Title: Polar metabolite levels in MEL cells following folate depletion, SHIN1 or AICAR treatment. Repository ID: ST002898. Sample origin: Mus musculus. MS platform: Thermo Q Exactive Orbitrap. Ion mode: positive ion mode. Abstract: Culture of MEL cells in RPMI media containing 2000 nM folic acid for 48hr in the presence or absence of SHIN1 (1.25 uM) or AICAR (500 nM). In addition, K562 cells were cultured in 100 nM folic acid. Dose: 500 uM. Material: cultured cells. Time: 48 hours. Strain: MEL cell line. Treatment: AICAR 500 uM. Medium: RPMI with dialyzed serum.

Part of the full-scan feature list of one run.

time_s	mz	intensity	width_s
456	746.606	2.6e5	52
456	384.153	2.5e5	13
456	115.039	2.5e5	18
457	323.109	4.0e5	10
457	343.234	2.8e5	14
459	191.106	2.3e6	14
459	130.068	2.0e6	14
459	229.155	1.9e6	18
459	169.061	1.6e6	14
459	147.044	1.3e6	14
459	119.049	1.2e6	14
459	156.074	1.1e6	14
459	127.076	1.0e6	14
459	229.082	9.0e5	30
459	150.076	6.9e5	18
459	173.082	5.8e5	14
459	454.178	5.0e5	9
459	444.151	4.2e5	7
459	144.096	4.1e5	14
459	403.171	2.7e5	9
459	413.199	2.6e5	8
461	399.147	2.0e6	10
461	389.119	1.8e6	10
461	422.160	6.9e5	30
461	210.097	4.4e5	14
461	150.998	3.8e5	18
461	786.601	3.2e5	73
461	173.104	2.9e5	14
461	512.152	2.5e5	9
463	219.098	2.1e6	14
463	238.073	1.7e6	14
463	146.081	1.1e6	16
463	404.149	5.9e5	14
463	254.033	4.5e5	9
463	237.077	4.4e5	14
463	243.028	4.0e5	14
463	262.092	3.3e5	22
463	170.081	3.1e5	16
463	163.006	2.8e5	9
463	160.097	2.7e5	11
463	272.044	2.5e5	9
463	230.158	2.4e5	18
464	328.124	1.3e6	11
464	336.093	1.2e6	24
464	255.017	2.7e5	11
465	144.029	1.8e6	18
465	153.066	1.1e6	18
465	214.083	6.3e5	16
465	162.040	6.0e5	21
465	327.104	4.8e5	11
465	119.034	4.7e5	16
465	316.066	4.3e5	17
465	188.092	4.3e5	16
465	362.072	2.9e5	10
465	407.094	2.7e5	13
467	369.114	1.3e6	15
467	402.144	3.1e5	13
467	392.059	2.9e5	38
468	200.103	1.1e6	23
468	296.098	1.0e6	14
468	246.001	7.4e5	18
468	234.097	7.4e5	16
468	374.070	7.4e5	14
468	330.093	4.8e5	17
468	311.109	4.3e5	15
468	232.129	3.7e5	32
468	242.030	2.9e5	11
468	280.136	2.7e5	14
468	372.056	2.7e5	14
468	331.161	2.5e5	11
470	106.086	1.3e6	18
470	294.082	1.3e6	14
470	201.040	7.4e5	16
470	191.103	6.9e5	21
470	235.129	4.2e5	18
470	231.050	3.6e5	14
470	233.113	3.5e5	32
470	209.045	2.6e5	11
470	295.114	2.5e5	30
471	257.027	2.0e6	14
471	298.056	8.2e5	14
471	390.067	2.6e5	13
472	154.057	1.9e6	14
472	252.072	1.6e6	13
472	266.087	7.7e5	13
472	148.043	5.1e5	14
472	246.109	4.3e5	21
472	235.045	3.6e5	14
472	243.061	3.1e5	14
472	204.098	3.0e5	16
472	279.059	2.8e5	8
472	273.001	2.8e5	11
473	332.061	8.1e5	25
475	349.088	2.0e6	22
475	152.048	1.0e6	177
475	156.029	9.6e5	21
475	153.041	6.0e5	16
475	89.037	5.3e5	14
475	285.083	5.3e5	15
475	369.213	4.5e5	23
